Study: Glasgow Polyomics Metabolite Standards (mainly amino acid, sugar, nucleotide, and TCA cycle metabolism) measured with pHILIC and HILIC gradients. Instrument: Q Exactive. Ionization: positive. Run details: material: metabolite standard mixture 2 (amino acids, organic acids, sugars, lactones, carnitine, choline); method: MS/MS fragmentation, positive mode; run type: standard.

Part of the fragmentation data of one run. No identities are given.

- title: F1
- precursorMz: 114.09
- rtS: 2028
| m/z (Th) | relative abundance |
| :--- | :--- |
| 63.9288 | 7 |
| 71.0291 | 100 |
| 80.0344 | 53 |
| 80.9313 | 16 |
| 91.0011 | 21 |
| 98.9419 | 4 |
| 100.0243 | 23 |
| 114.0914 | 15 |

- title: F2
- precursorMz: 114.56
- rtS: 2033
| m/z (Th) | relative abundance |
| :--- | :--- |
| 65.9257 | 4 |
| 71.0292 | 100 |
| 80.0344 | 56 |
| 80.9314 | 6 |
| 82.9282 | 7 |
| 91.0012 | 4 |
| 91.9996 | 10 |
| 100.0244 | 21 |

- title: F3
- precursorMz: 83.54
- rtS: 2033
| m/z (Th) | relative abundance |
| :--- | :--- |
| 53.0025 | 32 |
| 53.0077 | 11 |
| 56.0497 | 100 |
| 73.0215 | 14 |

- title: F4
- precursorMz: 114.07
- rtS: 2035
| m/z (Th) | relative abundance |
| :--- | :--- |
| 63.9288 | 8 |
| 71.0291 | 100 |
| 80.0343 | 53 |
| 80.9313 | 16 |
| 91.0011 | 18 |
| 98.9419 | 4 |
| 100.0243 | 20 |
| 114.0662 | 6 |

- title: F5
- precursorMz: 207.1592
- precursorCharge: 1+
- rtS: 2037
| m/z (Th) | relative abundance |
| :--- | :--- |
| 53.0025 | 7 |
| 55.0546 | 23 |
| 57.0702 | 65 |
| 83.0856 | 9 |
| 89.0597 | 100 |
| 101.0961 | 12 |
| 107.0702 | 11 |
| 133.0860 | 7 |

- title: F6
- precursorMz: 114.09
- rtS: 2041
| m/z (Th) | relative abundance |
| :--- | :--- |
| 63.9288 | 5 |
| 71.0292 | 100 |
| 80.0344 | 54 |
| 80.9314 | 11 |
| 91.0012 | 13 |
| 100.0244 | 20 |
| 114.0914 | 17 |

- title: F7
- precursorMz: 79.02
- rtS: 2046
| m/z (Th) | relative abundance |
| :--- | :--- |
| 56.9651 | 100 |
| 61.0109 | 14 |
| 62.0187 | 5 |
| 63.9979 | 54 |
| 79.0212 | 45 |

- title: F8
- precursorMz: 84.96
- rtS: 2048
| m/z (Th) | relative abundance |
| :--- | :--- |
| 56.9651 | 79 |
| 71.9520 | 100 |
| 84.9597 | 34 |

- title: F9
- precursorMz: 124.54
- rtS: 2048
| m/z (Th) | relative abundance |
| :--- | :--- |
| 56.9651 | 4 |
| 60.9580 | 100 |
| 81.0144 | 10 |
| 90.0197 | 15 |

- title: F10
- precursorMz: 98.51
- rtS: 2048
| m/z (Th) | relative abundance |
| :--- | :--- |
| 56.9651 | 100 |
| 72.9372 | 24 |
| 87.0040 | 4 |
| 90.9477 | 16 |

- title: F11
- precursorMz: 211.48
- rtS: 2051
| m/z (Th) | relative abundance |
| :--- | :--- |
| 56.9651 | 46 |
| 60.9579 | 7 |
| 71.9520 | 31 |
| 75.9448 | 10 |
| 84.9598 | 100 |
| 87.9560 | 5 |
| 88.9526 | 32 |
| 98.9843 | 5 |
| 102.9703 | 36 |
| 106.9632 | 11 |
| 120.9809 | 26 |
| 124.9739 | 8 |
| 130.9330 | 7 |
| 138.9915 | 7 |
| 143.9969 | 9 |
| 148.9435 | 6 |
| 176.9386 | 8 |
| 194.9492 | 9 |

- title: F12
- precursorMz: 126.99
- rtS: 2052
| m/z (Th) | relative abundance |
| :--- | :--- |
| 56.9651 | 100 |
| 64.9549 | 69 |
| 71.9519 | 27 |
| 84.0150 | 9 |
| 84.9597 | 29 |
| 85.9631 | 9 |
| 86.0965 | 40 |
| 92.0181 | 7 |
| 93.0203 | 12 |
| 102.9703 | 11 |
| 103.9737 | 6 |
| 120.9810 | 12 |
| 121.9842 | 6 |

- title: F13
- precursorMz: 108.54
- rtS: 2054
| m/z (Th) | relative abundance |
| :--- | :--- |
| 56.0497 | 5 |
| 56.9651 | 100 |
| 67.0543 | 5 |
| 70.9419 | 8 |
| 88.9524 | 8 |

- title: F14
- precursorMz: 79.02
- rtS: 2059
| m/z (Th) | relative abundance |
| :--- | :--- |
| 56.9651 | 100 |
| 61.0109 | 8 |
| 63.9979 | 37 |
| 79.0212 | 30 |

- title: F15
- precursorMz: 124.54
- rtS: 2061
| m/z (Th) | relative abundance |
| :--- | :--- |
| 56.9651 | 5 |
| 60.9579 | 100 |
| 81.0143 | 11 |
| 90.0196 | 15 |

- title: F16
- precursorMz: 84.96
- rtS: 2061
| m/z (Th) | relative abundance |
| :--- | :--- |
| 56.9651 | 66 |
| 71.9519 | 100 |
| 84.9597 | 34 |

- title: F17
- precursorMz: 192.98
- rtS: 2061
| m/z (Th) | relative abundance |
| :--- | :--- |
| 56.9651 | 15 |
| 59.0494 | 23 |
| 65.9256 | 10 |
| 71.9519 | 5 |
| 84.9439 | 6 |
| 84.9597 | 13 |
| 102.9702 | 4 |
| 106.0040 | 6 |
| 107.9598 | 100 |
| 125.9704 | 8 |
| 129.0198 | 4 |
| 151.9496 | 6 |
| 169.9603 | 10 |
| 172.9524 | 5 |
| 190.9626 | 4 |

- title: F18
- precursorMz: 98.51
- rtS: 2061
| m/z (Th) | relative abundance |
| :--- | :--- |
| 55.9347 | 4 |
| 56.9651 | 100 |
| 72.9371 | 16 |
| 90.9476 | 18 |

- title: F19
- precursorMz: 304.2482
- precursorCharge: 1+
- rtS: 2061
| m/z (Th) | relative abundance |
| :--- | :--- |
| 53.0026 | 10 |
| 55.0546 | 19 |
| 69.0700 | 100 |
| 72.9371 | 4 |
| 111.1168 | 77 |

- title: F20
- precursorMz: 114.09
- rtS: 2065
| m/z (Th) | relative abundance |
| :--- | :--- |
| 62.0240 | 4 |
| 71.0292 | 100 |
| 80.0344 | 56 |
| 80.9314 | 7 |
| 86.0600 | 6 |
| 91.0011 | 7 |
| 91.0574 | 6 |
| 100.0243 | 20 |
| 114.0914 | 31 |

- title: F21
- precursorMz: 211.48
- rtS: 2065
| m/z (Th) | relative abundance |
| :--- | :--- |
| 56.9651 | 59 |
| 60.9580 | 8 |
| 71.9520 | 35 |
| 75.9448 | 11 |
| 84.9597 | 100 |
| 87.9559 | 6 |
| 88.9526 | 32 |
| 98.9843 | 9 |
| 102.9703 | 36 |
| 106.9632 | 15 |
| 120.9809 | 33 |
| 124.9738 | 12 |
| 130.9330 | 8 |
| 138.9914 | 6 |
| 143.9970 | 10 |
| 148.9436 | 6 |
| 176.9385 | 10 |
| 194.9491 | 6 |

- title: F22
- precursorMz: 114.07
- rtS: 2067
| m/z (Th) | relative abundance |
| :--- | :--- |
| 63.9288 | 4 |
| 69.0700 | 4 |
| 71.0292 | 100 |
| 80.0344 | 54 |
| 80.9314 | 8 |
| 86.0601 | 7 |
| 91.0012 | 10 |
| 91.0574 | 6 |
| 100.0244 | 22 |
| 114.0663 | 14 |

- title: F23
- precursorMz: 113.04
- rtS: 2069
| m/z (Th) | relative abundance |
| :--- | :--- |
| 56.9652 | 13 |
| 60.9580 | 100 |
| 90.0198 | 10 |

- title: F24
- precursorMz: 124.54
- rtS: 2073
| m/z (Th) | relative abundance |
| :--- | :--- |
| 56.9651 | 5 |
| 60.9579 | 100 |
| 81.0143 | 9 |
| 90.0196 | 13 |

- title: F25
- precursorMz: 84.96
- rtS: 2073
| m/z (Th) | relative abundance |
| :--- | :--- |
| 56.9651 | 62 |
| 68.0244 | 4 |
| 71.9519 | 100 |
| 84.9597 | 34 |

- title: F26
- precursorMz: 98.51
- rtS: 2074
| m/z (Th) | relative abundance |
| :--- | :--- |
| 55.9347 | 8 |
| 56.9651 | 100 |
| 57.0701 | 5 |
| 72.9371 | 46 |
| 81.0700 | 4 |
| 87.0042 | 4 |
| 90.9477 | 14 |

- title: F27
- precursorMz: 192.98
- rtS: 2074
| m/z (Th) | relative abundance |
| :--- | :--- |
| 56.9651 | 15 |
| 59.0495 | 27 |
| 65.9257 | 12 |
| 84.9439 | 7 |
| 84.9597 | 11 |
| 105.0033 | 5 |
| 106.0041 | 6 |
| 107.9599 | 100 |
| 125.9705 | 9 |
| 129.0198 | 4 |
| 151.9498 | 7 |
| 169.9604 | 9 |
| 172.9524 | 5 |

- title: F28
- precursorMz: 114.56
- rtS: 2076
| m/z (Th) | relative abundance |
| :--- | :--- |
| 71.0292 | 100 |
| 77.0084 | 4 |
| 80.0344 | 50 |
| 91.9997 | 4 |
| 100.0244 | 19 |

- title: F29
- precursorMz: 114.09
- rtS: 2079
| m/z (Th) | relative abundance |
| :--- | :--- |
| 71.0292 | 100 |
| 80.0344 | 52 |
| 80.9314 | 6 |
| 86.0600 | 5 |
| 91.0012 | 8 |
| 91.0574 | 6 |
| 100.0244 | 19 |
| 114.0914 | 28 |

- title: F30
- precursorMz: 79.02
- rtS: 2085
| m/z (Th) | relative abundance |
| :--- | :--- |
| 56.9651 | 100 |
| 61.0109 | 15 |
| 62.0187 | 5 |
| 63.9980 | 56 |
| 79.0212 | 49 |

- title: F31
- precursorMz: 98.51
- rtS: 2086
| m/z (Th) | relative abundance |
| :--- | :--- |
| 55.9347 | 8 |
| 56.9651 | 100 |
| 72.9372 | 41 |
| 79.0543 | 5 |
| 90.9478 | 31 |

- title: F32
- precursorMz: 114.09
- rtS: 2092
| m/z (Th) | relative abundance |
| :--- | :--- |
| 71.0291 | 100 |
| 80.0343 | 56 |
| 80.9313 | 6 |
| 86.0600 | 7 |
| 91.0011 | 7 |
| 91.0574 | 5 |
| 100.0243 | 22 |
| 114.0914 | 37 |

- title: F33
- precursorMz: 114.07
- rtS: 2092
| m/z (Th) | relative abundance |
| :--- | :--- |
| 71.0291 | 100 |
| 80.0343 | 57 |
| 80.9313 | 6 |
| 86.0600 | 7 |
| 89.0396 | 4 |
| 91.0011 | 9 |
| 91.0574 | 6 |
| 100.0243 | 20 |
| 114.0662 | 18 |

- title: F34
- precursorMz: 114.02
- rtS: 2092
| m/z (Th) | relative abundance |
| :--- | :--- |
| 62.0240 | 4 |
| 69.0700 | 4 |
| 71.0292 | 100 |
| 77.0083 | 4 |
| 80.0344 | 50 |
| 80.9313 | 6 |
| 86.0600 | 8 |
| 91.0012 | 9 |
| 91.0574 | 7 |
| 100.0243 | 19 |

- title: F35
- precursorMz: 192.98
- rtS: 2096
| m/z (Th) | relative abundance |
| :--- | :--- |
| 56.9651 | 12 |
| 59.0494 | 29 |
| 65.9257 | 10 |
| 84.9439 | 5 |
| 84.9597 | 8 |
| 106.0040 | 7 |
| 107.9599 | 100 |
| 118.9631 | 5 |
| 125.9705 | 7 |
| 129.0198 | 5 |
| 151.9497 | 6 |
| 169.9603 | 8 |

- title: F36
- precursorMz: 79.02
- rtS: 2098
| m/z (Th) | relative abundance |
| :--- | :--- |
| 56.9651 | 100 |
| 61.0109 | 18 |
| 62.0187 | 4 |
| 63.9979 | 74 |
| 79.0212 | 60 |

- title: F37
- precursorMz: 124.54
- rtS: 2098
| m/z (Th) | relative abundance |
| :--- | :--- |
| 56.9651 | 5 |
| 60.9579 | 100 |
| 81.0143 | 7 |
| 90.0196 | 12 |

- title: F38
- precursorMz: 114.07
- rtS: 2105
| m/z (Th) | relative abundance |
| :--- | :--- |
| 71.0291 | 100 |
| 80.0343 | 52 |
| 80.9313 | 6 |
| 86.0600 | 7 |
| 91.0011 | 8 |
| 91.0573 | 6 |
| 100.0243 | 19 |
| 114.0662 | 19 |

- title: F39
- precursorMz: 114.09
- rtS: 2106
| m/z (Th) | relative abundance |
| :--- | :--- |
| 71.0291 | 100 |
| 80.0343 | 55 |
| 80.9313 | 5 |
| 86.0600 | 6 |
| 91.0011 | 7 |
| 91.0573 | 5 |
| 100.0243 | 20 |
| 114.0914 | 35 |

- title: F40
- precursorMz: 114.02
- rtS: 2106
| m/z (Th) | relative abundance |
| :--- | :--- |
| 69.0699 | 4 |
| 71.0291 | 100 |
| 80.0343 | 47 |
| 80.9313 | 6 |
| 86.0600 | 10 |
| 91.0011 | 9 |
| 91.0573 | 9 |
| 94.0450 | 4 |
| 98.9418 | 4 |
| 100.0243 | 19 |

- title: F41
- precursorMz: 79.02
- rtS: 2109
| m/z (Th) | relative abundance |
| :--- | :--- |
| 56.9651 | 100 |
| 61.0109 | 18 |
| 61.0398 | 5 |
| 62.0187 | 7 |
| 63.9979 | 90 |
| 79.0212 | 77 |

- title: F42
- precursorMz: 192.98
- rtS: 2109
| m/z (Th) | relative abundance |
| :--- | :--- |
| 56.9651 | 10 |
| 59.0494 | 35 |
| 65.9256 | 13 |
| 84.9438 | 5 |
| 84.9596 | 6 |
| 105.0033 | 4 |
| 106.0039 | 5 |
| 107.9598 | 100 |
| 118.9630 | 6 |
| 125.9704 | 9 |
| 129.0198 | 6 |
| 151.9494 | 6 |
| 169.9602 | 10 |

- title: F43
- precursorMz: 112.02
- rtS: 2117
| m/z (Th) | relative abundance |
| :--- | :--- |
| 56.9651 | 100 |
| 58.9610 | 6 |
| 59.9305 | 6 |
| 61.0399 | 13 |
| 77.0128 | 12 |
| 86.0181 | 15 |

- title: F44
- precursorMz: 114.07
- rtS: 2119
| m/z (Th) | relative abundance |
| :--- | :--- |
| 71.0291 | 100 |
| 77.0083 | 5 |
| 80.0343 | 54 |
| 80.9313 | 4 |
| 86.0600 | 8 |
| 91.0011 | 8 |
| 91.0573 | 6 |
| 100.0243 | 20 |
| 114.0662 | 19 |

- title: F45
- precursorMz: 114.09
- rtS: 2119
| m/z (Th) | relative abundance |
| :--- | :--- |
| 62.0240 | 4 |
| 71.0291 | 100 |
| 80.0343 | 48 |
| 86.0600 | 7 |
| 91.0011 | 6 |
| 91.0573 | 4 |
| 100.0243 | 17 |
| 114.0914 | 32 |

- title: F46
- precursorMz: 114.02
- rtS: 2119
| m/z (Th) | relative abundance |
| :--- | :--- |
| 69.0700 | 4 |
| 71.0291 | 100 |
| 77.0084 | 5 |
| 80.0344 | 53 |
| 80.9313 | 6 |
| 86.0600 | 11 |
| 91.0012 | 8 |
| 91.0574 | 8 |
| 98.9419 | 4 |
| 100.0243 | 20 |

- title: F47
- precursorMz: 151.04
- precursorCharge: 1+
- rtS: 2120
| m/z (Th) | relative abundance |
| :--- | :--- |
| 56.9651 | 8 |
| 68.9522 | 6 |
| 68.9822 | 4 |
| 86.9927 | 16 |
| 89.0596 | 5 |
| 100.0243 | 60 |
| 105.0033 | 100 |
| 113.9637 | 6 |
| 118.0349 | 47 |
| 123.0139 | 49 |
| 123.0404 | 4 |
| 128.0193 | 54 |
| 131.9745 | 6 |
| 146.0299 | 23 |

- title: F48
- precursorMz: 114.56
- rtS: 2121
| m/z (Th) | relative abundance |
| :--- | :--- |
| 71.0291 | 100 |
| 77.0083 | 4 |
| 80.0343 | 55 |
| 100.0243 | 19 |

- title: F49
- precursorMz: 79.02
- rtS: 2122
| m/z (Th) | relative abundance |
| :--- | :--- |
| 56.9651 | 100 |
| 61.0109 | 27 |
| 61.0398 | 5 |
| 62.0187 | 7 |
| 63.9979 | 92 |
| 79.0212 | 81 |

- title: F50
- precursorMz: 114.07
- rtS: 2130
| m/z (Th) | relative abundance |
| :--- | :--- |
| 71.0291 | 100 |
| 80.0343 | 49 |
| 80.9313 | 5 |
| 86.0600 | 8 |
| 91.0011 | 6 |
| 91.0574 | 6 |
| 100.0243 | 17 |
| 114.0662 | 19 |

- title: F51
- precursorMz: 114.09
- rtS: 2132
| m/z (Th) | relative abundance |
| :--- | :--- |
| 71.0292 | 100 |
| 77.0083 | 4 |
| 80.0344 | 53 |
| 80.9314 | 5 |
| 86.0600 | 8 |
| 91.0012 | 6 |
| 91.0574 | 6 |
| 100.0243 | 20 |
| 114.0914 | 41 |

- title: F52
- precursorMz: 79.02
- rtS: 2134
| m/z (Th) | relative abundance |
| :--- | :--- |
| 56.9651 | 89 |
| 61.0109 | 27 |
| 61.0399 | 6 |
| 62.0188 | 7 |
| 62.9901 | 5 |
| 63.9980 | 100 |
| 79.0213 | 86 |

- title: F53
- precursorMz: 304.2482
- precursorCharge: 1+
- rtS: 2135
| m/z (Th) | relative abundance |
| :--- | :--- |
| 53.0026 | 9 |
| 55.0546 | 18 |
| 69.0700 | 100 |
| 111.1169 | 73 |

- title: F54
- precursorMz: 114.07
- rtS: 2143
| m/z (Th) | relative abundance |
| :--- | :--- |
| 62.0240 | 4 |
| 69.0700 | 5 |
| 71.0292 | 100 |
| 77.0083 | 5 |
| 80.0344 | 59 |
| 80.9314 | 6 |
| 86.0600 | 8 |
| 91.0012 | 7 |
| 91.0574 | 8 |
| 100.0243 | 20 |
| 114.0663 | 23 |

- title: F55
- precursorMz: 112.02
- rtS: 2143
| m/z (Th) | relative abundance |
| :--- | :--- |
| 56.9651 | 100 |
| 58.9610 | 7 |
| 59.9305 | 9 |
| 61.0399 | 11 |
| 69.0699 | 7 |
| 70.0733 | 9 |
| 77.0128 | 11 |
| 86.0180 | 10 |

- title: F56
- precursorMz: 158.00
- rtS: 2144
| m/z (Th) | relative abundance |
| :--- | :--- |
| 56.9651 | 20 |
| 58.0654 | 8 |
| 78.9971 | 7 |
| 97.0076 | 100 |
| 102.0914 | 4 |
| 106.9919 | 8 |
| 120.0238 | 8 |
| 125.0026 | 39 |

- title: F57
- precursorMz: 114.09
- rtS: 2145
| m/z (Th) | relative abundance |
| :--- | :--- |
| 71.0292 | 100 |
| 80.0344 | 51 |
| 86.0600 | 8 |
| 91.0012 | 5 |
| 91.0574 | 5 |
| 94.0451 | 5 |
| 100.0243 | 18 |
| 114.0914 | 39 |

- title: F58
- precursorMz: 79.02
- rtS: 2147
| m/z (Th) | relative abundance |
| :--- | :--- |
| 56.9651 | 73 |
| 61.0109 | 21 |
| 61.0399 | 5 |
| 62.0187 | 7 |
| 63.9979 | 100 |
| 79.0212 | 73 |

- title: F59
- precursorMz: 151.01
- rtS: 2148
| m/z (Th) | relative abundance |
| :--- | :--- |
| 56.9651 | 5 |
| 68.9522 | 100 |
| 86.9927 | 14 |
| 89.0597 | 5 |
| 100.0243 | 46 |
| 105.0033 | 86 |
| 113.9636 | 7 |
| 118.0349 | 36 |
| 123.0138 | 40 |
| 128.0192 | 49 |
| 131.9742 | 6 |
| 146.0298 | 19 |

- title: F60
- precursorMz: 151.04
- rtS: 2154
| m/z (Th) | relative abundance |
| :--- | :--- |
| 68.9521 | 100 |
| 86.9927 | 8 |
| 100.0243 | 21 |
| 105.0033 | 33 |
| 118.0349 | 13 |
| 123.0138 | 12 |
| 128.0192 | 17 |
| 146.0298 | 8 |

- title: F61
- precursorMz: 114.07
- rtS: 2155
| m/z (Th) | relative abundance |
| :--- | :--- |
| 69.0699 | 5 |
| 71.0291 | 100 |
| 77.0084 | 4 |
| 80.0343 | 55 |
| 80.9313 | 5 |
| 86.0600 | 10 |
| 91.0011 | 6 |
| 91.0574 | 9 |
| 100.0243 | 24 |
| 114.0662 | 29 |

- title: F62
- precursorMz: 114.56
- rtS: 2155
| m/z (Th) | relative abundance |
| :--- | :--- |
| 69.0700 | 4 |
| 71.0291 | 100 |
| 77.0083 | 5 |
| 80.0344 | 58 |
| 86.0600 | 5 |
| 91.9995 | 5 |
| 100.0243 | 22 |

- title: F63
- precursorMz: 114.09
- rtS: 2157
| m/z (Th) | relative abundance |
| :--- | :--- |
| 69.0700 | 4 |
| 71.0291 | 100 |
| 80.0343 | 53 |
| 80.9313 | 5 |
| 86.0600 | 9 |
| 91.0011 | 8 |
| 91.0574 | 7 |
| 100.0243 | 20 |
| 114.0913 | 47 |

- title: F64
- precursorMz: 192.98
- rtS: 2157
| m/z (Th) | relative abundance |
| :--- | :--- |
| 56.9651 | 7 |
| 59.0494 | 53 |
| 65.9256 | 12 |
| 68.9521 | 4 |
| 68.9972 | 8 |
| 84.9438 | 6 |
| 84.9597 | 5 |
| 100.9387 | 4 |
| 106.0039 | 6 |
| 107.9598 | 100 |
| 118.9631 | 9 |
| 125.9704 | 8 |
| 129.0197 | 6 |
| 151.9496 | 5 |
| 169.9604 | 9 |

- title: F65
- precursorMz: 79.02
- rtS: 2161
| m/z (Th) | relative abundance |
| :--- | :--- |
| 56.9651 | 74 |
| 61.0109 | 24 |
| 61.0399 | 4 |
| 62.0187 | 7 |
| 63.9979 | 100 |
| 79.0212 | 85 |

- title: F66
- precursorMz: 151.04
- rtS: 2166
| m/z (Th) | relative abundance |
| :--- | :--- |
| 68.9522 | 100 |
| 86.9927 | 7 |
| 100.0243 | 21 |
| 105.0033 | 39 |
| 113.9636 | 4 |
| 118.0349 | 16 |
| 123.0138 | 19 |
| 128.0192 | 21 |
| 146.0298 | 9 |

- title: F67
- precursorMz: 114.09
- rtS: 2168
| m/z (Th) | relative abundance |
| :--- | :--- |
| 71.0292 | 100 |
| 80.0344 | 49 |
| 86.0600 | 9 |
| 91.0012 | 5 |
| 91.0574 | 7 |
| 100.0244 | 19 |
| 114.0914 | 43 |

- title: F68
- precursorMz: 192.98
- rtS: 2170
| m/z (Th) | relative abundance |
| :--- | :--- |
| 56.9651 | 6 |
| 59.0494 | 61 |
| 65.9256 | 13 |
| 68.9972 | 9 |
| 84.9439 | 5 |
| 105.0032 | 5 |
| 106.0038 | 6 |
| 107.9598 | 100 |
| 118.9630 | 9 |
| 125.9704 | 8 |
| 129.0195 | 5 |
| 151.9497 | 5 |
| 169.9603 | 8 |

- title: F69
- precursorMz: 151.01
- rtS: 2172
| m/z (Th) | relative abundance |
| :--- | :--- |
| 68.9522 | 100 |
| 86.9927 | 8 |
| 89.0597 | 4 |
| 100.0243 | 29 |
| 105.0034 | 51 |
| 113.9636 | 5 |
| 118.0349 | 21 |
| 123.0139 | 26 |
| 128.0193 | 33 |
| 131.9744 | 5 |
| 146.0299 | 13 |

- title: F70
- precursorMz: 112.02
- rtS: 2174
| m/z (Th) | relative abundance |
| :--- | :--- |
| 56.9651 | 100 |
| 58.9612 | 5 |
| 59.9306 | 16 |
| 61.0399 | 14 |
| 69.0700 | 9 |
| 70.0733 | 11 |
| 77.0128 | 15 |
| 86.0180 | 10 |
| 98.0073 | 6 |

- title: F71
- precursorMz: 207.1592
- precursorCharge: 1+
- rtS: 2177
| m/z (Th) | relative abundance |
| :--- | :--- |
| 53.0026 | 8 |
| 55.0546 | 31 |
| 56.9651 | 8 |
| 57.0702 | 62 |
| 83.0855 | 7 |
| 89.0597 | 100 |
| 101.0961 | 14 |
| 107.0703 | 8 |
| 133.0859 | 6 |

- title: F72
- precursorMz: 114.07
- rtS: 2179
| m/z (Th) | relative abundance |
| :--- | :--- |
| 69.0699 | 5 |
| 71.0291 | 100 |
| 77.0083 | 4 |
| 80.0343 | 57 |
| 80.9313 | 5 |
| 86.0600 | 11 |
| 91.0011 | 6 |
| 91.0573 | 10 |
| 100.0243 | 20 |
| 114.0662 | 29 |

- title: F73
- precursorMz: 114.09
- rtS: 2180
| m/z (Th) | relative abundance |
| :--- | :--- |
| 69.0700 | 4 |
| 71.0291 | 100 |
| 80.0344 | 52 |
| 86.0600 | 9 |
| 91.0011 | 7 |
| 91.0574 | 8 |
| 100.0243 | 21 |
| 114.0914 | 46 |

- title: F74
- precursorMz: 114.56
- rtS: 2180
| m/z (Th) | relative abundance |
| :--- | :--- |
| 71.0292 | 100 |
| 80.0344 | 53 |
| 91.0574 | 4 |
| 100.0243 | 20 |
